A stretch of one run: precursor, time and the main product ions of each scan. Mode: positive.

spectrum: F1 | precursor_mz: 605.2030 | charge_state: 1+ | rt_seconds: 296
|m/z (Th)|RA|
|:-:|:-:|
|191.070|999|
|189.054|455|
|159.044|335|
|397.130|130|
|365.101|115|
|177.054|81|
|149.060|60|
|131.049|37|
|591.830|26|
|119.086|24|
|319.098|23|
|379.116|22|
|190.062|21|
|175.040|21|
|277.088|21|
|293.114|19|
|574.610|19|
|192.073|18|
|303.822|17|
|203.069|17|
|380.049|16|
|541.323|16|

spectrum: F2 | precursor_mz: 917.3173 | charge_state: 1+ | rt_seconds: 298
|m/z (Th)|RA|
|:-:|:-:|
|229.047|999|
|437.120|556|
|469.146|436|
|451.136|264|
|197.021|257|
|231.063|254|
|199.036|168|
|405.095|153|
|471.163|107|
|198.028|93|
|245.077|92|
|373.068|83|
|263.089|80|
|419.108|65|
|377.100|47|
|391.115|47|
|213.052|46|
|217.082|39|
|191.070|35|
|423.140|29|
|395.148|25|
|387.085|25|
|423.006|22|
|246.878|21|
|202.059|21|
|101.965|19|

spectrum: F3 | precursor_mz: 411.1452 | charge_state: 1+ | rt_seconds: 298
|m/z (Th)|RA|
|:-:|:-:|
|411.141|999|
|191.070|334|
|159.044|157|
|379.077|94|
|189.054|86|
|203.070|76|
|351.085|67|
|204.078|42|
|231.062|40|
|319.097|37|
|175.039|35|
|319.059|35|
|367.151|34|
|291.065|32|
|205.084|32|
|277.085|28|
|263.070|27|
|383.148|27|
|295.097|26|
|347.091|26|
|235.076|24|
|333.075|23|
|305.081|23|
|291.100|23|
|351.123|22|
|365.101|22|
|199.036|19|
|323.091|18|
|131.049|18|
|379.116|17|
|205.049|15|
|173.022|14|
|287.071|14|
|207.065|13|
|347.052|13|
|177.055|12|

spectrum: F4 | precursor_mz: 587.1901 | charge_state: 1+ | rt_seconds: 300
|m/z (Th)|RA|
|:-:|:-:|
|189.054|999|
|191.070|436|
|379.116|300|
|347.090|274|
|159.044|192|
|140.068|152|
|317.081|118|
|319.097|117|
|161.060|89|
|349.108|79|
|207.066|75|
|321.112|73|
|261.092|71|
|555.158|59|
|177.055|56|
|231.061|52|
|351.126|50|
|147.045|45|
|305.082|41|
|203.069|36|
|131.049|34|
|129.034|34|
|495.140|34|
|175.040|31|
|348.098|29|
|291.101|29|
|221.098|29|
|259.075|29|
|289.086|29|
|246.128|28|
|151.095|26|
|114.147|26|

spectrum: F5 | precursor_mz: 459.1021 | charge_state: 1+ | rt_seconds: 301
|m/z (Th)|RA|
|:-:|:-:|
|253.044|999|
|221.018|681|
|363.120|278|
|221.080|272|
|189.054|222|
|161.060|195|
|325.045|162|
|391.115|157|
|335.090|154|
|303.063|152|
|275.068|133|
|147.003|121|
|191.071|117|
|317.078|114|
|90.977|103|
|427.076|95|
|307.094|90|
|241.045|81|
|231.062|72|
|251.029|66|
|335.126|66|
|357.073|60|
|359.089|59|
|409.068|58|
|367.057|53|
|377.039|51|
|289.085|51|
|207.065|50|
|199.036|49|
|159.046|45|
|133.065|44|
|351.064|44|
|297.047|41|
|395.108|40|
|174.998|38|

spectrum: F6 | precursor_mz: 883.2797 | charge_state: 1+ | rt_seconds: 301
|m/z (Th)|RA|
|:-:|:-:|
|229.047|999|
|437.121|607|
|469.147|400|
|451.137|347|
|245.077|298|
|231.062|281|
|485.175|231|
|197.020|206|
|405.094|201|
|421.127|151|
|199.036|116|
|419.113|84|
|373.066|83|
|391.116|82|
|615.140|78|
|230.050|77|
|423.135|76|
|480.577|74|
|540.994|74|
|198.027|72|
|276.934|68|
|715.583|68|
|119.978|64|
|152.143|61|

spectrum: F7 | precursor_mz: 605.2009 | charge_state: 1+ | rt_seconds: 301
|m/z (Th)|RA|
|:-:|:-:|
|191.070|999|
|189.054|474|
|159.044|327|
|365.102|113|
|397.128|87|
|177.055|72|
|149.060|60|
|119.086|44|
|175.040|40|
|337.107|38|
|207.065|36|
|281.985|32|
|277.087|31|
|347.090|30|
|150.893|30|
|300.113|30|
|538.740|29|
|488.042|28|
|129.033|28|

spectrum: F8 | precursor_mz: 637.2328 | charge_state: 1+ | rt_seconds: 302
|m/z (Th)|RA|
|:-:|:-:|
|191.070|999|
|189.054|570|
|159.044|297|
|177.055|248|
|149.060|142|
|397.127|79|
|365.100|70|
|411.145|58|
|131.049|58|
|209.081|52|
|167.133|44|
|263.963|44|
|184.120|41|
|496.220|40|
|284.202|40|
|125.059|35|
|76.965|34|

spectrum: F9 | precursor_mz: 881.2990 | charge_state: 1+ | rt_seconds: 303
|m/z (Th)|RA|
|:-:|:-:|
|229.047|999|
|437.119|646|
|483.163|395|
|243.063|370|
|197.021|228|
|465.152|215|
|405.094|214|
|451.136|173|
|231.063|149|
|421.126|128|
|199.036|121|
|191.071|106|
|373.069|92|
|198.029|91|
|833.222|68|
|300.283|54|
|258.204|54|
|253.205|52|
|88.993|47|

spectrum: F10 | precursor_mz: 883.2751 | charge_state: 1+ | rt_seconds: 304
|m/z (Th)|RA|
|:-:|:-:|
|229.047|999|
|437.121|627|
|469.146|494|
|451.136|343|
|231.064|248|
|405.093|214|
|197.021|193|
|245.079|132|
|391.115|124|
|198.029|120|
|373.068|105|
|199.037|80|
|419.110|77|
|377.099|54|
|423.144|49|
|583.477|47|
|211.037|46|
|395.147|45|
|213.053|40|
|295.094|37|
|646.700|37|
|720.681|37|
|318.191|36|

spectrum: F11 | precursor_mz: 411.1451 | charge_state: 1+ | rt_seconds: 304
|m/z (Th)|RA|
|:-:|:-:|
|191.070|999|
|159.044|484|
|189.054|320|
|203.070|192|
|175.039|121|
|204.078|95|
|365.102|79|
|411.143|66|
|319.097|60|
|131.049|52|
|379.117|50|
|347.092|43|
|305.080|42|
|205.086|42|
|205.050|38|
|351.122|31|
|190.063|31|
|249.092|25|
|119.086|23|
|351.084|22|
|379.075|21|
|263.070|20|
|277.085|19|
|315.066|17|
|231.081|17|
|173.024|16|
|79.055|16|
|140.955|15|
|105.081|14|

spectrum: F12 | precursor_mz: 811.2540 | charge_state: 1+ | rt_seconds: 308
|m/z (Th)|RA|
|:-:|:-:|
|191.070|999|
|159.044|340|
|189.055|195|
|397.127|67|
|131.050|62|
|415.142|59|
|365.100|53|
|595.371|53|
|657.342|48|
|286.154|47|
|193.951|45|
|651.404|44|
|117.001|43|

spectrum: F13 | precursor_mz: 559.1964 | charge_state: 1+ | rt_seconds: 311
|m/z (Th)|RA|
|:-:|:-:|
|293.117|999|
|207.065|438|
|319.096|367|
|189.054|288|
|265.122|240|
|325.144|213|
|351.122|165|
|261.092|137|
|191.070|127|
|147.044|123|
|321.114|93|
|353.139|90|
|292.110|88|
|320.104|83|
|175.039|77|
|305.081|77|
|203.070|67|
|206.109|67|
|323.127|66|
|233.098|65|
|161.059|64|
|352.133|61|
|253.046|58|
|159.044|56|
|193.050|52|
|260.053|51|
|138.944|51|
|263.108|48|
|260.166|46|
|110.073|46|
|261.842|43|
|267.981|42|
|205.102|41|
|91.090|41|
|158.086|40|

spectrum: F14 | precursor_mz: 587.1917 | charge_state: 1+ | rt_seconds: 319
|m/z (Th)|RA|
|:-:|:-:|
|189.054|999|
|191.070|580|
|159.044|277|
|419.128|236|
|391.134|161|
|140.068|107|
|203.070|97|
|363.137|95|
|447.120|81|
|365.103|78|
|335.143|74|
|347.090|71|
|289.086|67|
|131.049|67|
|333.075|62|
|319.096|61|
|379.118|56|
|161.060|55|
|305.080|49|
|587.192|39|
|263.070|39|
|129.034|38|
|145.029|38|
|207.064|36|
|453.133|36|
|235.076|35|
|203.034|35|
|351.123|33|
|260.085|33|
|190.063|32|
|227.069|29|
|277.086|28|
|259.076|27|
|348.116|27|
|177.055|26|
|128.948|26|

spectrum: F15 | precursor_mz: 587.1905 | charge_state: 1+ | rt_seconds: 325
|m/z (Th)|RA|
|:-:|:-:|
|189.054|999|
|191.070|206|
|159.044|132|
|319.096|87|
|203.070|65|
|347.091|60|
|351.119|46|
|349.109|38|
|261.091|37|
|131.049|37|
|379.118|34|
|207.065|33|
|311.037|30|
|91.952|30|
|249.090|29|
|289.087|29|
|514.252|28|
|231.938|28|
|84.959|28|
|175.980|26|
|362.115|26|
|207.946|25|

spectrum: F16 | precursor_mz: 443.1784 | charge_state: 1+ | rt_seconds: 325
|m/z (Th)|RA|
|:-:|:-:|
|191.070|999|
|189.054|465|
|159.044|424|
|190.062|330|
|207.065|204|
|365.101|203|
|235.096|183|
|221.080|181|
|397.128|169|
|175.039|148|
|347.090|120|
|161.060|97|
|379.119|87|
|147.044|68|
|337.106|63|
|319.098|62|
|411.106|58|
|277.086|50|
|119.086|47|
|291.103|43|
|380.119|43|
|287.070|42|
|333.076|36|
|131.050|35|
|90.977|33|
|203.071|30|
|204.079|30|
|315.064|29|
|205.086|27|
|129.034|26|
|305.079|26|
|249.091|25|
|91.055|24|
|126.999|21|
|193.085|19|
|302.700|18|

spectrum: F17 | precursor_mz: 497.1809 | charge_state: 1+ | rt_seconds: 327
|m/z (Th)|RA|
|:-:|:-:|
|465.152|999|
|289.104|240|
|231.062|218|
|497.179|204|
|451.135|195|
|391.117|165|
|199.036|164|
|419.110|143|
|198.029|123|
|423.141|123|
|245.078|122|
|236.149|95|
|395.144|70|
|213.052|68|
|239.106|59|
|257.079|58|
|83.061|54|
|479.353|50|
|243.063|49|
|237.151|43|
|258.085|40|
|433.126|38|
|191.070|37|
|100.924|33|
|158.114|33|
|319.915|31|
|121.913|31|

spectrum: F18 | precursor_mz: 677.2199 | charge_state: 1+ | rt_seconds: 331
|m/z (Th)|RA|
|:-:|:-:|
|229.047|999|
|245.078|677|
|437.120|507|
|451.136|327|
|197.021|233|
|217.083|230|
|405.094|193|
|469.147|171|
|231.063|152|
|213.052|133|
|373.068|117|
|198.029|115|
|199.036|106|
|391.115|76|
|419.108|67|
|191.070|61|
|377.099|54|
|423.144|52|
|395.148|38|
|345.072|28|
|211.038|22|
|177.055|19|
|230.055|19|
|321.109|18|
|202.060|16|
|387.086|16|
|203.067|14|
|518.765|13|
|282.782|13|
|349.103|11|
|315.879|11|
|235.099|11|
|94.105|11|
|77.978|11|
|128.839|10|

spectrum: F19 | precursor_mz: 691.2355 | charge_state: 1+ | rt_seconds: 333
|m/z (Th)|RA|
|:-:|:-:|
|245.078|999|
|229.047|657|
|197.021|459|
|231.063|385|
|217.083|370|
|419.112|307|
|451.134|214|
|213.053|209|
|199.037|163|
|191.071|162|
|177.055|140|
|149.060|87|
|523.970|74|
|178.188|51|
|257.835|51|
|575.875|47|
|292.363|44|

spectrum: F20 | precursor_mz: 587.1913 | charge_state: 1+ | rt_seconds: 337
|m/z (Th)|RA|
|:-:|:-:|
|189.054|999|
|191.070|345|
|203.071|304|
|217.050|295|
|379.117|229|
|347.091|209|
|319.097|152|
|351.123|113|
|161.060|90|
|159.044|89|
|207.066|88|
|321.112|84|
|288.078|79|
|309.836|67|
|193.898|66|
|88.069|59|
|103.921|59|
|79.082|48|

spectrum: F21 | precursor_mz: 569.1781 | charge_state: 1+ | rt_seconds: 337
|m/z (Th)|RA|
|:-:|:-:|
|189.054|999|
|541.183|191|
|231.063|115|
|199.036|63|
|333.109|42|
|361.105|36|
|129.034|31|
|569.178|31|
|495.175|25|
|161.060|23|
|345.109|22|
|203.068|19|
|213.052|15|
|303.096|12|
|523.171|11|

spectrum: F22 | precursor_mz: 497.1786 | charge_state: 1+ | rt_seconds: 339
|m/z (Th)|RA|
|:-:|:-:|
|465.151|999|
|258.086|331|
|433.126|288|
|289.104|183|
|184.073|175|
|437.156|166|
|497.177|135|
|391.113|105|
|401.098|84|
|405.131|82|
|387.082|76|
|198.028|71|
|281.117|69|
|419.108|64|
|257.078|61|
|229.047|59|
|245.078|53|
|191.070|49|
|373.104|47|
|185.077|45|
|159.044|41|
|335.126|38|
|267.101|33|
|363.121|33|
|332.101|33|
|253.123|32|
|451.136|29|
|217.084|29|
|304.106|29|
|213.052|28|
|239.108|27|
|331.093|27|
|345.110|26|
|313.145|25|
|231.063|24|
|86.097|23|

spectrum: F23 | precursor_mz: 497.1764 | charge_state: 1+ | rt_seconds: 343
|m/z (Th)|RA|
|:-:|:-:|
|245.078|999|
|217.083|354|
|465.151|206|
|213.052|185|
|451.136|81|
|419.108|29|
|433.124|28|
|405.131|25|
|437.156|25|
|497.175|25|
|361.231|21|
|243.063|19|
|423.141|19|
|198.028|17|
|258.086|17|
|229.047|16|
|289.105|15|
|191.070|15|
|391.113|14|
|244.070|13|
|409.160|12|

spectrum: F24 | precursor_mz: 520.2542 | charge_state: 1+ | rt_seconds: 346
|m/z (Th)|RA|
|:-:|:-:|
|191.070|999|
|397.128|932|
|433.292|516|
|159.044|198|
|365.102|195|
|189.054|194|
|417.298|131|
|443.170|119|
|235.097|83|
|207.065|79|
|190.062|71|
|347.093|38|
|379.116|35|
|414.017|26|
|218.132|26|
|78.067|25|
|321.879|24|
|125.950|23|
|125.913|23|
|177.056|22|

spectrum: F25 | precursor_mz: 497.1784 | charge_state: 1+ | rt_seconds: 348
|m/z (Th)|RA|
|:-:|:-:|
|245.078|999|
|217.083|276|
|184.073|264|
|104.107|249|
|451.136|215|
|213.052|140|
|185.077|70|
|105.111|60|
|86.097|54|
|191.070|44|
|229.047|38|
|497.175|38|
|479.331|37|
|465.153|35|
|159.044|34|
|423.141|33|
|125.000|29|
|419.109|28|
|259.095|26|
|405.131|22|
|87.100|14|
|198.028|14|
|105.105|13|
|197.022|12|
|461.985|11|

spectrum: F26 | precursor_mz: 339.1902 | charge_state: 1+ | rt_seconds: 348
|m/z (Th)|RA|
|:-:|:-:|
|339.190|999|
|321.181|161|
|269.112|128|
|279.101|100|
|191.071|61|
|209.096|58|
|251.106|57|
|109.079|45|
|92.985|45|
|195.116|42|
|267.101|41|

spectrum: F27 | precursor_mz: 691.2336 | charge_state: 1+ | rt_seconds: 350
|m/z (Th)|RA|
|:-:|:-:|
|229.047|999|
|437.119|429|
|197.021|236|
|405.093|217|
|231.062|167|
|373.068|138|
|483.161|132|
|465.152|105|
|199.037|91|
|198.029|67|
|309.837|62|
|191.071|58|
|470.204|41|
|451.134|39|
|377.102|38|
|166.065|32|
|407.222|31|

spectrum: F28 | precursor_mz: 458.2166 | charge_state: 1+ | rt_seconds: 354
|m/z (Th)|RA|
|:-:|:-:|
|349.107|999|
|203.070|675|
|191.070|329|
|321.112|248|
|381.133|240|
|223.096|216|
|293.117|146|
|163.075|117|
|289.086|96|
|217.049|73|
|177.055|70|
|131.049|66|
|261.091|59|
|317.080|49|
|273.090|41|
|159.044|39|
|233.095|34|
|306.088|32|
|103.055|26|
|135.080|24|
|307.096|23|
|292.109|21|
|173.059|18|
|190.062|17|
|249.079|17|
|363.122|16|
|304.110|15|
|278.093|14|
|205.101|13|
|331.096|12|
|175.075|12|
|320.105|11|
|81.070|10|
|217.100|10|

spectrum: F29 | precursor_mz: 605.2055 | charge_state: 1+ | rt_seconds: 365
|m/z (Th)|RA|
|:-:|:-:|
|191.070|999|
|159.044|369|
|189.055|344|
|397.130|134|
|365.103|102|
|177.055|56|
|149.060|43|
|309.798|39|
|426.068|32|
|131.050|30|

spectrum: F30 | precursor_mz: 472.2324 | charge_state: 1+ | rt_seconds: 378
|m/z (Th)|RA|
|:-:|:-:|
|349.106|999|
|203.070|659|
|191.070|369|
|321.111|210|
|363.124|203|
|195.065|189|
|217.085|143|
|163.075|137|
|381.131|135|
|237.112|124|
|289.086|106|
|293.117|103|
|177.055|89|
|395.147|86|
|261.091|62|
|223.096|59|
|317.083|52|
|131.049|48|
|135.080|45|
|273.092|44|
|189.053|40|
|119.086|29|
|281.828|29|
|89.078|28|

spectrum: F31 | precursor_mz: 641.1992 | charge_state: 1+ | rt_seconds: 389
|m/z (Th)|RA|
|:-:|:-:|
|403.115|999|
|375.119|505|
|581.182|377|
|217.050|97|
|609.167|78|
|637.158|73|
|198.192|64|
|506.886|63|
|358.156|61|
|340.088|61|
|84.069|47|

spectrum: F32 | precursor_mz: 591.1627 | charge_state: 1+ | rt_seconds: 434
|m/z (Th)|RA|
|:-:|:-:|
|189.055|999|
|563.165|303|
|387.084|265|
|591.163|92|
|520.875|71|
|562.644|70|
|203.178|64|

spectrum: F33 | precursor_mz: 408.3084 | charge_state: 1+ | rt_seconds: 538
|m/z (Th)|RA|
|:-:|:-:|
|250.177|999|
|81.019|742|
|94.027|393|
|266.172|270|
|206.151|213|
|164.105|190|
|221.175|186|
|150.089|186|
|178.121|161|
|136.074|157|
|248.162|106|
|192.136|95|
|309.817|73|
|309.784|67|
|108.042|66|
|236.163|64|
|225.747|63|
|122.058|58|
|95.035|58|
|137.082|50|

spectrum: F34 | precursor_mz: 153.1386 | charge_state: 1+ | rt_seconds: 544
|m/z (Th)|RA|
|:-:|:-:|
|153.138|999|
|89.002|103|
|117.960|68|
|112.018|44|
|135.970|25|
|101.011|24|
|98.007|15|
|140.976|14|
|79.997|11|
|96.081|5|
|100.014|5|
|118.967|5|

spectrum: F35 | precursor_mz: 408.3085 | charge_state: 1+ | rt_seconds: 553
|m/z (Th)|RA|
|:-:|:-:|
|81.019|999|
|250.178|928|
|94.027|469|
|221.175|239|
|150.089|223|
|164.105|196|
|178.120|192|
|266.173|184|
|192.136|170|
|206.151|160|
|108.042|153|
|136.073|131|
|248.162|92|
|122.057|80|
|236.162|57|

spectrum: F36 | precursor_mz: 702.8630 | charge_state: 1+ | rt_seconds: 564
|m/z (Th)|RA|
|:-:|:-:|
|226.951|999|
|158.964|736|
|90.977|581|
|362.926|109|
|309.805|70|
|158.943|44|
|401.342|43|
|482.177|42|
|235.805|39|
|147.847|36|
|324.059|35|
|78.030|34|

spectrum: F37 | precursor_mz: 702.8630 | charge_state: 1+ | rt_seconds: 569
|m/z (Th)|RA|
|:-:|:-:|
|226.951|999|
|158.964|686|
|90.977|613|
|362.926|124|
|294.937|50|
|309.821|45|
|309.789|27|
|309.679|26|
|164.884|24|
|98.868|21|

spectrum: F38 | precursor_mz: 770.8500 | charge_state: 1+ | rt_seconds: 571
|m/z (Th)|RA|
|:-:|:-:|
|226.951|999|
|158.964|644|
|90.977|508|
|362.926|169|
|226.972|65|
|499.886|45|
|309.828|45|
|215.978|37|
|302.890|36|
|109.912|35|

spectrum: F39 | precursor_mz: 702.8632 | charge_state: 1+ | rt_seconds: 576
|m/z (Th)|RA|
|:-:|:-:|
|226.951|999|
|158.964|703|
|90.977|569|
|362.926|138|
|430.914|28|
|294.938|27|
|309.810|15|
|286.950|14|
|269.979|14|

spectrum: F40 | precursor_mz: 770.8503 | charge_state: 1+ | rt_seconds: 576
|m/z (Th)|RA|
|:-:|:-:|
|226.951|999|
|158.964|639|
|90.977|510|
|362.926|110|
|430.914|75|
|294.938|41|
|309.814|31|
|309.842|28|
|620.316|27|
|101.002|19|

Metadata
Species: Stachytarpheta cayennensis
Mass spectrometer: Q Exactive
Sample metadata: method: C18 reverse phase, positive mode, Q Exactive; extract: methanol-water (4:1); latitude and longitude as deposited: 21.59 N, 157.96 W; material: plant
Project: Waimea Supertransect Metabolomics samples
